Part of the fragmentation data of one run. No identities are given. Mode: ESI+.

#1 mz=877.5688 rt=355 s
162.0416[9%]
246.9047[1%]
311.2382[1%]
313.2607[1%]
455.2380[1%]
499.3032[1%]
549.4880[13%]
550.4923[3%]
764.4773[1%]
875.5546[1%]
877.5691[100%]

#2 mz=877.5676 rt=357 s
86.0490[3%]
162.0445[10%]
171.0453[2%]
215.1151[3%]
272.1054[2%]
284.1423[4%]
302.1548[3%]
311.2419[2%]
338.2926[3%]
449.3303[5%]
498.2916[5%]
516.3035[8%]
549.4879[20%]
877.5691[100%]

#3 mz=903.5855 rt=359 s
95.0389[1%]
119.0490[2%]
162.0455[5%]
194.9747[13%]
195.9792[2%]
311.2365[2%]
356.0598[23%]
571.4742[1%]
575.5015[13%]
576.5139[4%]
693.3779[1%]
743.4879[3%]
767.4828[2%]
903.5853[100%]

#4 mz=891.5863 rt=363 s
328.9182[2%]
561.4790[2%]
750.5147[2%]
753.4699[2%]
778.5053[2%]
889.6083[2%]
891.5853[100%]

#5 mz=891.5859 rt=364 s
292.9548[6%]
551.5173[5%]
737.4888[5%]
891.5874[100%]

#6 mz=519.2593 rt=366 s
104.9472[4%]
134.9654[3%]
166.9785[4%]
184.8570[5%]
186.9654[11%]
189.9397[3%]
228.9599[3%]
268.9798[6%]
459.3737[4%]
517.3928[3%]
517.4822[4%]
519.2598[100%]

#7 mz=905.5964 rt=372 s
162.0428[5%]
194.9732[3%]
228.9601[1%]
311.2404[1%]
339.2810[1%]
356.0596[8%]
549.4850[1%]
575.5029[11%]
576.5018[1%]
743.4954[2%]
767.4825[3%]
768.4806[1%]
792.5029[1%]
905.5992[100%]

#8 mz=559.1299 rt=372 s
184.8598[15%]
186.9661[12%]
223.0360[32%]
224.0429[10%]
225.0298[13%]
228.9601[28%]
284.9916[10%]
286.9937[15%]
299.0468[11%]
301.0432[19%]
301.1960[50%]
356.0578[10%]
357.0540[30%]
559.1314[100%]

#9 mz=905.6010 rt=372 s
104.9489[1%]
162.0424[4%]
194.9762[4%]
311.2396[1%]
356.0600[6%]
575.5010[5%]
576.5070[2%]
743.4879[1%]
767.4894[3%]
768.4965[2%]
792.5093[1%]
793.5234[1%]
887.5836[1%]
905.6005[100%]

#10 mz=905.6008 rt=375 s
121.0583[3%]
162.0424[27%]
194.9771[11%]
311.2430[6%]
339.2743[2%]
356.0586[27%]
357.0604[3%]
549.4786[2%]
575.5049[44%]
576.5057[14%]
743.4847[5%]
767.4846[19%]
768.4871[7%]
905.5959[100%]

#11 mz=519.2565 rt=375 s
123.0016[3%]
128.9133[5%]
140.0321[3%]
175.0030[3%]
184.8584[10%]
186.9688[7%]
187.9702[3%]
228.9556[3%]
444.3824[3%]
516.3959[4%]
517.3821[6%]
519.2565[100%]

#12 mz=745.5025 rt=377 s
184.8612[4%]
194.9749[100%]
195.9788[4%]
551.5016[19%]
552.5060[11%]
573.4774[4%]
574.4872[3%]
745.5029[19%]

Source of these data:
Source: Photobacterium galatheae
Mass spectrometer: impact HD
Study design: Four DSMZ bacterial strains were cultured in four DSMZ media at two temperatures and extracted with methanol or water by C18 SPE. The exometabolome was profiled by LC-MS/MS to validate the predicted ngercheumicin nonribosomal peptide cluster of Photobacterium galatheae.
Sample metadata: strain: DSM 100496; setting: growth temperature 30 C; medium: DSMZ medium 830; extract: water
Project: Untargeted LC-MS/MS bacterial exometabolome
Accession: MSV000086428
